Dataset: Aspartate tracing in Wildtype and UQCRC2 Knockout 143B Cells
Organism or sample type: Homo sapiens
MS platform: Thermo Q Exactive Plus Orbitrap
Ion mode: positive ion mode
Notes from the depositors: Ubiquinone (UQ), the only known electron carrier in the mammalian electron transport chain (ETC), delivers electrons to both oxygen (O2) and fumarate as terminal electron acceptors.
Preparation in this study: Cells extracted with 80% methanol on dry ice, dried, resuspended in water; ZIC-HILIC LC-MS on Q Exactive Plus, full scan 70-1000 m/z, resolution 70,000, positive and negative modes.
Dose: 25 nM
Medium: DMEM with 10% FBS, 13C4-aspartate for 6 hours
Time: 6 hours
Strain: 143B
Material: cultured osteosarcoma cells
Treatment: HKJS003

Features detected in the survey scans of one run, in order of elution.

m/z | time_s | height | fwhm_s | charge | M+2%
124.039 | 73 | 4.9e4 | 67 | - | -
878.812 | 73 | 3.8e4 | 23 | - | -
202.107 | 73 | 3.6e4 | 72 | - | -
123.117 | 73 | 3.2e4 | 20 | - | -
165.102 | 73 | 3.2e4 | 15 | - | -
283.190 | 73 | 3.1e4 | 12 | - | -
267.143 | 73 | 3.1e4 | 10 | - | -
139.086 | 73 | 2.9e4 | 28 | - | -
233.173 | 73 | 2.6e4 | 15 | - | -
208.169 | 73 | 2.5e4 | 7 | - | -
250.050 | 74 | 1.8e5 | 74 | - | -
445.164 | 74 | 4.8e4 | 45 | - | -
181.059 | 74 | 4.0e4 | 32 | - | -
173.156 | 74 | 3.2e4 | 6 | - | -
183.070 | 74 | 2.6e4 | 15 | - | -
184.133 | 74 | 2.6e4 | 18 | - | -
380.336 | 74 | 2.6e4 | 12 | - | -
165.091 | 74 | 2.6e4 | 25 | - | -
308.279 | 76 | 3.4e4 | 20 | - | -
304.175 | 76 | 3.2e4 | 18 | - | -
249.184 | 76 | 3.1e4 | 10 | - | -
181.122 | 77 | 4.8e4 | 41 | - | -
284.294 | 77 | 4.3e4 | 74 | - | -
499.313 | 77 | 3.4e4 | 20 | - | -
128.953 | 77 | 3.2e4 | 42 | - | -
106.086 | 77 | 3.0e4 | 13 | - | -
160.097 | 77 | 2.9e4 | 9 | - | -
88.079 | 79 | 5.1e4 | 10 | - | -
267.195 | 79 | 4.6e4 | 41 | - | -
476.306 | 79 | 3.5e4 | 25 | - | -
102.055 | 79 | 2.9e4 | 23 | - | -
212.105 | 80 | 7.3e4 | 48 | - | -
408.243 | 82 | 5.5e4 | 19 | - | -
902.573 | 83 | 2.1e5 | 7 | 1 | -
836.543 | 83 | 1.8e5 | 7 | 1 | -
339.289 | 83 | 1.8e5 | 7 | - | -
887.561 | 83 | 1.8e5 | 7 | - | -
603.534 | 83 | 1.2e5 | 9 | - | -
885.546 | 83 | 1.1e5 | 6 | - | -
518.492 | 83 | 1.0e5 | 6 | - | -
